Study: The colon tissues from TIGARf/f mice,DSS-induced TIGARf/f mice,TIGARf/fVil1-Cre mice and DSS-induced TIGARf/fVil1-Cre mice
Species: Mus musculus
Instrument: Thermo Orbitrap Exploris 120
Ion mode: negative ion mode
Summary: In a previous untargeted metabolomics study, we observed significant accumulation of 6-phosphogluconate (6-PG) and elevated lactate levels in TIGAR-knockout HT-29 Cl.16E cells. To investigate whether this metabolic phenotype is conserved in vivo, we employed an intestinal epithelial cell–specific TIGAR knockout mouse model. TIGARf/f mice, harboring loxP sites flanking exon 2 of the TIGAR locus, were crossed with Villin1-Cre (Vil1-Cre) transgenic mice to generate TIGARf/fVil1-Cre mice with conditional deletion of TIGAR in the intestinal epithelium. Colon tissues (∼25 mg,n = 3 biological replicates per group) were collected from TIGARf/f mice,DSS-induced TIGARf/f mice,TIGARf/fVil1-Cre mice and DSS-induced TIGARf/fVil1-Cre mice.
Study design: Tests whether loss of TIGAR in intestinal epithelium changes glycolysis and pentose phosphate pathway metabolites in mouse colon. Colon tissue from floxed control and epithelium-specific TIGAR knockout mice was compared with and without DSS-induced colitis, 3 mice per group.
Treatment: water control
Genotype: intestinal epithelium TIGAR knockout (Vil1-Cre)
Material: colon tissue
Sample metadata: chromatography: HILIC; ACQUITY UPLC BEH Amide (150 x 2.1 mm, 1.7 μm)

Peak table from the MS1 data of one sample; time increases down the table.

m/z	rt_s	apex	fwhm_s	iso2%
114.9341	1	3.2e5	3	-
117.9287	5	6.5e5	2	-
119.9470	5	3.5e5	3	-
114.9341	5	3.1e5	9	-
117.9287	6	6.6e5	6	-
119.9470	10	3.4e5	2	-
117.9287	13	6.8e5	3	-
112.9856	14	5.9e5	15	-
117.9287	15	6.5e5	5	-
119.0170	15	4.4e5	61	-
119.9470	15	3.5e5	8	-
73.0295	19	3.0e5	22	-
119.9470	19	3.6e5	3	-
117.9287	20	6.3e5	7	-
119.9470	27	3.7e5	8	-
112.9856	29	5.9e5	16	-
117.9287	29	6.4e5	3	-
119.9470	31	3.6e5	4	-
117.9287	32	6.2e5	2	-
120.0316	33	3.6e5	26	-
117.9287	33	6.5e5	1	-
119.9470	35	3.0e5	1	-
73.0295	35	2.8e5	3	-
119.9470	38	3.5e5	7	-
73.0295	38	2.9e5	1	-
181.9963	38	1.9e5	1	-
321.0280	39	2.8e5	1	-
160.5119	40	1.4e5	1	-
371.0042	40	2.4e5	1	-
266.0220	40	2.4e5	2	-
210.0057	42	6.6e5	1	-
305.0332	42	4.6e5	2	-
387.1555	42	1.9e5	1	-
320.0439	42	5.4e5	2	-
194.0108	42	4.3e5	2	-
384.1817	42	2.0e5	1	-
117.9287	42	6.5e5	10	-
142.0047	42	3.8e5	1	-
145.9996	42	3.3e5	2	-
218.0116	42	2.0e5	1	-
385.1665	42	1.4e5	1	-
169.0156	42	3.4e5	2	-
169.9996	42	3.3e5	2	-
270.0421	42	1.4e5	1	-
252.0164	42	1.3e5	1	-
181.0288	42	1.3e5	1	-
179.0237	43	5.1e5	2	-
157.9996	43	2.6e5	2	-
165.0203	43	1.9e5	3	-
118.0047	43	1.8e5	1	-
209.0235	43	2.1e5	1	-
181.0155	43	1.6e5	3	-
90.0098	43	1.5e5	2	-
527.2107	44	6.7e5	2	-
340.0040	44	2.4e5	2	-
112.9861	44	5.5e5	1	-
383.0099	44	3.2e5	2	-
148.9993	44	9.7e5	1	-
489.2593	44	6.1e5	1	-
187.0262	44	1.8e5	2	-
393.1371	44	6.1e5	2	-
98.9491	44	2.8e5	2	-
105.9895	44	1.9e5	1	-
451.1791	44	1.5e5	1	-
79.9573	45	8.6e5	2	-
210.9945	45	4.3e5	3	-
239.0674	45	1.8e5	2	-
231.9921	45	1.6e5	3	-
306.0441	46	1.5e5	2	-
479.3542	46	2.0e5	2	-
395.1005	46	1.5e5	1	-
94.0047	46	1.5e5	2	-
509.3305	46	1.3e5	2	-
285.1166	46	2.4e5	2	-
341.1786	46	2.2e5	2	-
348.0382	46	2.1e5	2	-
217.9765	46	1.8e5	2	-
351.0379	47	2.8e5	1	-
465.3402	47	2.2e5	2	-
489.2774	47	9.9e5	1	6
185.0104	47	2.4e5	3	-
451.3236	47	1.5e5	2	-
485.2821	47	1.4e5	2	-
327.1637	47	1.3e5	2	-
226.0370	47	1.7e5	1	-
339.0173	47	1.4e5	1	-
115.9812	48	8.2e5	1	-
117.9287	48	5.9e5	1	-
204.9812	48	3.6e5	3	-
93.0094	48	3.0e5	2	-
234.9837	48	4.0e5	1	-
183.0128	48	2.1e5	2	-
201.9816	48	1.9e5	1	-
152.9765	48	1.7e5	1	-
257.0854	48	1.6e5	1	-
200.9863	49	4.0e5	1	-
282.1347	49	2.3e5	2	-
229.0541	49	2.2e5	2	-
109.0295	49	7.0e5	2	-
275.0054	49	3.1e5	1	-
